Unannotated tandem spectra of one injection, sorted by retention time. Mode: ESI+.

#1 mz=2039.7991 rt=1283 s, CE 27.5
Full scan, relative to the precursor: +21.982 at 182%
strong (>30%): 369.352 370.356
medium (5-30%): 147.117 149.132 161.133 175.148 203.181 371.361
weak (<5%): 148.120 162.136 163.149 178.097 189.164 190.167 217.196 229.196 233.227 243.212 244.216 246.915 257.227 259.243 264.395 273.258 287.274 362.257 369.312 372.368 501.163 695.589 1223.166 1246.897 1377.363 1404.525 1509.442 1813.904

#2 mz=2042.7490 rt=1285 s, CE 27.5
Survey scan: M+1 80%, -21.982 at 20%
strong (>30%): 327.230 695.577 696.579
medium (5-30%): 221.256 222.153 278.006 294.745 328.235 353.246 369.351 507.364 697.588 721.599 783.207 972.581
weak (<5%): 147.117

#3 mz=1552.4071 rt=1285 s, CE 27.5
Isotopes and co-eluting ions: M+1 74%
strong (>30%): 551.506 577.523 579.539 580.539 605.554 606.559
medium (5-30%): 185.548 229.066 467.607 514.827 578.525 1178.092 1274.718 1326.002

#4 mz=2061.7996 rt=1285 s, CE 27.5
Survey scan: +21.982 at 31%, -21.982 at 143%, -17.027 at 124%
strong (>30%): 163.867 328.804 336.244 359.975 369.355 1141.719 1501.347
medium (5-30%): 164.970 232.820 240.365 240.518

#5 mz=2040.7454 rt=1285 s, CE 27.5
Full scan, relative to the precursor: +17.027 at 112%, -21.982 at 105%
strong (>30%): 369.354 370.356 695.582
medium (5-30%): 147.116 161.133 202.100 209.243 231.334 727.306 759.045 916.468 1339.063 1652.079 1781.037

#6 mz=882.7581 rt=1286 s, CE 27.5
strong (>30%): 91.948 91.954 580.535 581.538 582.542 608.560 882.758
medium (5-30%): 69.070 71.086 80.948 81.070 95.086 97.101 109.102 118.152 121.101 123.117 159.976 302.849 470.267 569.459 578.535 579.527 664.261

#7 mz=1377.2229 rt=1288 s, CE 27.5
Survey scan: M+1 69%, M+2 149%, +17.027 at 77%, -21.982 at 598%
strong (>30%): 118.094 369.355 383.367 485.494 706.332

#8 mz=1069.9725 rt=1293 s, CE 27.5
strong (>30%): 81.914 91.950 131.992 135.118 147.118 161.134 184.075

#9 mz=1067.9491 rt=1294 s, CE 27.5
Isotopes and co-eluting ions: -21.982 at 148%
strong (>30%): 184.074
medium (5-30%): 91.948 91.955 212.838 238.972 254.967 427.503 440.488 456.224 912.864

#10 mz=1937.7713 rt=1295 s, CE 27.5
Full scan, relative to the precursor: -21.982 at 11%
strong (>30%): 369.353
medium (5-30%): 135.117 147.117 161.133 175.149 243.212 370.356
weak (<5%): 133.101 149.133 163.148 165.164 179.179 189.164 193.195 201.164 203.180 205.196 215.180 217.196 219.211 229.196 233.227 245.226 247.242 257.227 259.243 261.257 273.258 287.275

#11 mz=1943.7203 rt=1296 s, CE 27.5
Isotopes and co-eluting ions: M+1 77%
strong (>30%): 671.577
medium (5-30%): 303.230 369.354 370.357 672.584
weak (<5%): 140.620 160.918 161.133 264.498 354.009 493.442 586.900 645.559 697.598 1644.138

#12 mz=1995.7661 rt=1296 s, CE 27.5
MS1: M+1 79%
strong (>30%): 671.577 697.592
medium (5-30%): 303.229 327.229 329.245 369.354 370.358 371.358 526.147 672.581 695.585 698.595 1777.145 1811.617
weak (<5%): 137.684 147.117 150.777 182.903 330.250 388.719

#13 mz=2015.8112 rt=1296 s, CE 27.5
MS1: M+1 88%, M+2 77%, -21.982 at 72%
strong (>30%): 369.354 397.386
medium (5-30%): 143.006 147.117 148.441 156.040 161.133 195.540 197.277 231.813 277.416 300.995 370.358 386.829 388.386 404.827 779.622 908.367 1097.279 1543.716 1552.551 1994.361

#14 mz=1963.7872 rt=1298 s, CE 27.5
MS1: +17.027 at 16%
strong (>30%): 369.353
medium (5-30%): 135.117 147.117 161.133 175.149 243.212 370.356
weak (<5%): 137.133 149.133 151.148 163.149 165.164 179.180 189.164 193.196 201.165 203.180 205.196 215.180 217.196 219.211 229.196 233.227 247.243 257.227 259.243 273.258 287.274

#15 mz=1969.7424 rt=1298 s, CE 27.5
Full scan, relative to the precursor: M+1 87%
strong (>30%): 303.230 671.576
medium (5-30%): 369.352 370.356 672.579
weak (<5%): 135.116 147.117 149.132 161.133 243.211 304.234 371.361

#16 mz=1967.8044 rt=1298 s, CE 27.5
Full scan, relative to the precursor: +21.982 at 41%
strong (>30%): 369.353 370.356
medium (5-30%): 135.117 147.117 149.133 161.133 175.149 189.164 215.180 243.211 371.361
weak (<5%): 137.132 148.121 151.149 162.136 163.150 165.164 176.152 179.179 193.196 201.164 203.180 205.195 219.211 229.196 233.227 244.215 245.227 247.242 257.227 259.243 273.258 287.274 372.365 383.368 671.580

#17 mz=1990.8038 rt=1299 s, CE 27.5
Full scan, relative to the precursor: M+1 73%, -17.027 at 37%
strong (>30%): 369.353
medium (5-30%): 147.118 149.133 161.133 215.180 243.212 247.242 370.358
weak (<5%): 165.163 171.984 175.148 179.180 183.243 189.164 193.196 203.180 219.211 226.745 229.195 233.226 257.227 259.241 287.277 459.402

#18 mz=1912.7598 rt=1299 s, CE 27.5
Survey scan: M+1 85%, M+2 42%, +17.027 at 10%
strong (>30%): 369.353
medium (5-30%): 135.117 147.117 161.132 370.357
weak (<5%): 149.133 155.401 162.214 175.149 223.057 235.421 238.049 257.228 287.274 357.108 1038.731 1752.725

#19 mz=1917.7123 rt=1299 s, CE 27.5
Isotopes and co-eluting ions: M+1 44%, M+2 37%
strong (>30%): 303.229 671.576
medium (5-30%): 214.114 228.965 291.670 329.824 369.352 370.358 371.361 672.580 740.839 1403.943 1679.866
weak (<5%): 140.596 188.186

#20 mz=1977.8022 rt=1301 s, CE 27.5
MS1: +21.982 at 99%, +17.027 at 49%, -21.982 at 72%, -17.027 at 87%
strong (>30%): 369.353
medium (5-30%): 147.116 161.133 175.147 215.180 215.358 239.889 243.211 383.369 459.430 607.690 717.774

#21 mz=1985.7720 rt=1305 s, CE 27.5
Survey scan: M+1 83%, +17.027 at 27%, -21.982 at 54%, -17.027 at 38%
strong (>30%): 303.230 671.575 672.582 685.596 699.603
medium (5-30%): 142.908 143.561 146.237 150.559 158.560 177.947 220.793 262.582 275.081 295.566 359.928 368.581 508.362 550.637 557.798 673.592 678.618 686.591 700.608 1504.875

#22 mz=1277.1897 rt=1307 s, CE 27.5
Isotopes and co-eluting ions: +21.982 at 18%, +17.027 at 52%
strong (>30%): 91.952 369.352
medium (5-30%): 147.117 197.847 294.176 366.680 414.782 568.856 606.685 743.420

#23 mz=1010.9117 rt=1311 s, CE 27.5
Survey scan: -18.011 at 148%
strong (>30%): 91.952 184.075
medium (5-30%): 91.957 714.727

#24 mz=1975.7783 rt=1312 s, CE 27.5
strong (>30%): 305.246 369.353 673.592
medium (5-30%): 147.117 161.133 370.356 371.359 674.595
weak (<5%): 148.120 149.132 175.149 179.179 189.164 201.164 203.180 215.180 217.196 219.211 229.195 233.227 243.211 247.243 257.226 259.241 273.259 287.274 306.249 372.363 714.606

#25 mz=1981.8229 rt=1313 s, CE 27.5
strong (>30%): 369.353 370.356 371.359 673.592 680.636
medium (5-30%): 147.117 148.120 149.133 161.133 162.136 175.149 189.164 203.179 215.180 243.212 259.243 305.246 312.290 372.365 674.594
weak (<5%): 136.120 150.136 165.164 190.167 201.164 216.184 229.195 233.227 234.230 244.215 257.227 258.231 273.259 287.274 288.279 679.629

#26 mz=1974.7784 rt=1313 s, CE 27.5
strong (>30%): 369.353 370.356 371.359 673.592
medium (5-30%): 147.117 149.133 161.133 162.136 175.149 189.165 233.227 243.212 305.246
weak (<5%): 136.120 148.120 163.149 165.164 176.152 201.163 203.180 204.183 215.179 216.183 219.212 229.195 244.215 247.243 257.227 258.231 259.243 260.247 273.257 287.275 288.278 370.404 372.364

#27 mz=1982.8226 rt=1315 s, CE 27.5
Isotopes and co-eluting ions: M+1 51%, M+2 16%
strong (>30%): 305.246 369.352 673.591 680.635
medium (5-30%): 147.117 161.132 312.289 370.356 371.361 674.594 681.642
weak (<5%): 165.746 172.273 175.148 189.164 193.196 203.181 208.576 217.197 243.212 259.244 287.274 306.249 372.361 428.688 577.196 605.432 989.646

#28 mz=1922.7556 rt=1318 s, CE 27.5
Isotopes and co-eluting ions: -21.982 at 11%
strong (>30%): 305.246 673.591
medium (5-30%): 279.230 369.352 370.356 647.576 648.580 674.596
weak (<5%): 135.117 147.117 149.132 161.133 175.147 189.163 215.180 243.210 257.227 259.242 287.274 305.209 306.249 369.306 371.358 372.364 688.602 689.606

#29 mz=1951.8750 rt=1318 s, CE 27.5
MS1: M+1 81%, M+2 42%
strong (>30%): 369.353
medium (5-30%): 135.117 147.117 161.133 175.149 243.211 305.246 370.356 673.592 674.595 675.601
weak (<5%): 149.133 151.148 163.148 165.164 179.180 189.164 193.195 201.165 203.180 205.196 215.180 217.195 219.212 229.195 233.227 245.227 247.243 257.227 259.243 261.258 273.259 287.274 306.249

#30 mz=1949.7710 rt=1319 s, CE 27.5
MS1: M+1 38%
strong (>30%): 305.246 673.592
medium (5-30%): 369.353 370.355 674.595
weak (<5%): 135.116 147.116 149.133 161.132 162.136 175.148 189.164 203.180 243.211 259.242 279.230 305.210 306.249 371.359 647.575 671.577 672.578 688.611 699.611

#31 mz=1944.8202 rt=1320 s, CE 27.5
strong (>30%): 369.353
medium (5-30%): 135.117 147.117 161.133 370.356
weak (<5%): 149.133 151.148 159.117 163.148 165.164 175.149 179.179 189.164 201.164 203.180 205.195 215.179 217.195 219.210 229.196 233.226 243.212 247.242 257.226 259.242 261.257 273.259 287.274 312.289 313.290 680.636 681.642 695.574

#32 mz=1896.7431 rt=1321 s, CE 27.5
strong (>30%): 279.230 647.576
medium (5-30%): 369.352 370.356 648.580 688.600
weak (<5%): 135.117 147.117 149.133 161.133 175.148 217.195 243.213 257.229 259.243 279.262 280.234 320.256 329.236 371.361 488.902 648.471 689.610 1244.695

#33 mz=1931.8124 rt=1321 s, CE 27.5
strong (>30%): 369.353 383.368 680.635 681.639
medium (5-30%): 135.117 147.117 149.132 161.133 175.148 189.164 203.180 243.211 273.258 279.230 312.290 313.292 370.359 647.580 648.583 682.645
weak (<5%): 133.101 151.149 163.148 200.204 220.195 229.196 233.227 247.243 257.227 259.242 261.257 280.240 287.276 301.291 359.862 458.307

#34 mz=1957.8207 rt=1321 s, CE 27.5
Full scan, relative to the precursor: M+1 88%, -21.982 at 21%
strong (>30%): 312.289 369.353 673.591 674.599 680.636
medium (5-30%): 135.117 147.117 161.132 175.148 203.179 217.195 243.211 259.242 287.275 301.289 305.246 306.249 313.293 370.355 383.367 681.640
weak (<5%): 149.133 189.165 191.280 219.211 247.243 273.258 311.277 454.160

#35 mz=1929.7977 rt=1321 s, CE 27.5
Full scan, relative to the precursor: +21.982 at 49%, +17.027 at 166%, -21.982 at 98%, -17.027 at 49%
strong (>30%): 680.636
medium (5-30%): 135.117 279.230 312.290 369.354 370.355 371.361 647.576 675.597 676.606 679.638 907.285 1302.421
weak (<5%): 161.133 231.686

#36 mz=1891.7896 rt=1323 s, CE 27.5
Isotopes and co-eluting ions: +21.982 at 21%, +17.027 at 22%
strong (>30%): 369.353
medium (5-30%): 135.117 147.117 161.133 175.149 243.211 370.356
weak (<5%): 133.101 137.132 149.133 151.148 163.148 165.164 179.179 189.164 193.194 201.164 203.181 205.195 215.180 217.195 219.211 229.195 233.226 247.242 257.227 259.243 273.258 287.274 1771.562 1885.406

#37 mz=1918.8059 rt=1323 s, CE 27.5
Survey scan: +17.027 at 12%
strong (>30%): 369.353
medium (5-30%): 135.117 147.117 161.133 175.149 243.211 370.356
weak (<5%): 133.101 149.133 163.149 165.164 179.180 189.164 201.164 203.180 205.194 215.179 217.195 219.211 229.196 233.227 247.243 257.228 259.243 273.258 287.274 369.314 1049.222

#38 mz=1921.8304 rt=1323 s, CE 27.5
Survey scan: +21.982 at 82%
strong (>30%): 369.353 370.356
medium (5-30%): 135.117 147.117 149.133 161.133 175.148 189.164 215.180 243.212 247.242 371.364 383.368 671.576
weak (<5%): 133.101 148.120 151.149 163.149 165.164 176.151 177.163 179.180 201.164 203.180 205.196 217.195 219.210 229.196 233.228 259.242 287.274 288.279 579.495 672.583 1559.274 1745.460

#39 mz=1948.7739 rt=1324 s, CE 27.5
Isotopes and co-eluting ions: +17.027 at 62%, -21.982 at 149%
strong (>30%): 369.353 370.356 673.593
medium (5-30%): 135.117 147.117 149.133 161.133 189.163 217.196 233.227 243.210 286.254 303.231 305.246 371.362 383.368 384.373 397.384 398.388 417.374 481.290 536.177 543.524 671.580 672.584 1127.831 1673.051
weak (<5%): 137.133 148.120 175.148 185.350 284.537 287.274

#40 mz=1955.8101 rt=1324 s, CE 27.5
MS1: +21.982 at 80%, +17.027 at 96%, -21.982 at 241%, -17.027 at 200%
strong (>30%): 369.353 370.357 645.806 673.590 675.609 676.614 680.641 779.214 1224.539
medium (5-30%): 149.698 245.356 304.315 385.188 386.701 404.644 555.492

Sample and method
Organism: Mus musculus
MS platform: Thermo Q Exactive Orbitrap
Medium: high-fat diet
Treatment: dimethyl fumarate
Material: blood plasma
Sample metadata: chromatography: Reversed phase; Thermo Acclaim C30 (150 x 2.1mm,3um); diet: HFD
Title: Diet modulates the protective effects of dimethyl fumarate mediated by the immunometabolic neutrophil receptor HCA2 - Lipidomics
